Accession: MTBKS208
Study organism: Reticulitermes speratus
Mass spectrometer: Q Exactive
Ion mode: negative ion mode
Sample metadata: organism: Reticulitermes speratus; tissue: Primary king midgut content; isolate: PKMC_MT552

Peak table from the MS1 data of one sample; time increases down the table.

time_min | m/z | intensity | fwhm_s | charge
8.21 | 313.9682 | 1.5e4 | 28 | -
8.24 | 374.8464 | 2.2e4 | 22 | -
8.24 | 402.9264 | 2.2e4 | 54 | -
8.24 | 273.8816 | 1.9e4 | 61 | -
8.24 | 467.8352 | 1.9e4 | 36 | -
8.24 | 330.8858 | 1.6e4 | 10 | -
8.28 | 315.0502 | 2.8e4 | 32 | -
8.28 | 396.8906 | 2.4e4 | 39 | -
8.28 | 308.8563 | 1.6e4 | 21 | -
8.28 | 431.8790 | 1.6e4 | 15 | -
8.31 | 321.9051 | 2.6e4 | 68 | -
8.31 | 376.8909 | 2.0e4 | 34 | -
8.31 | 447.8645 | 1.6e4 | 18 | -
8.34 | 257.9594 | 4.2e4 | 36 | -
8.34 | 386.8816 | 2.7e4 | 155 | -
8.34 | 381.8581 | 2.2e4 | 11 | -
8.34 | 608.8084 | 2.1e4 | 17 | -
8.34 | 396.9092 | 2.0e4 | 22 | -
8.34 | 311.8519 | 1.9e4 | 40 | -
8.36 | 589.7621 | 3.1e4 | 17 | -
8.36 | 667.7055 | 2.3e4 | 21 | -
8.36 | 290.0102 | 2.1e4 | 22 | -
8.36 | 430.8503 | 2.0e4 | 32 | -
8.36 | 380.8997 | 1.9e4 | 53 | -
8.36 | 493.8217 | 1.9e4 | 36 | -
8.36 | 251.9826 | 1.8e4 | 14 | -
8.36 | 486.8976 | 1.8e4 | 16 | -
8.36 | 317.9658 | 1.7e4 | 18 | -
8.36 | 276.9954 | 1.7e4 | 30 | -
8.36 | 348.9841 | 1.6e4 | 18 | -
8.36 | 298.9642 | 1.6e4 | 38 | -
8.36 | 421.8403 | 1.6e4 | 24 | -
8.36 | 277.8767 | 1.5e4 | 35 | -
8.40 | 344.9788 | 2.4e4 | 31 | -
8.40 | 521.8450 | 2.2e4 | 15 | -
8.40 | 422.8883 | 2.0e4 | 18 | -
8.40 | 324.9235 | 1.9e4 | 11 | -
8.40 | 298.9142 | 1.9e4 | 74 | -
8.43 | 524.7741 | 3.3e4 | 69 | -
8.43 | 408.7883 | 3.2e4 | 37 | -
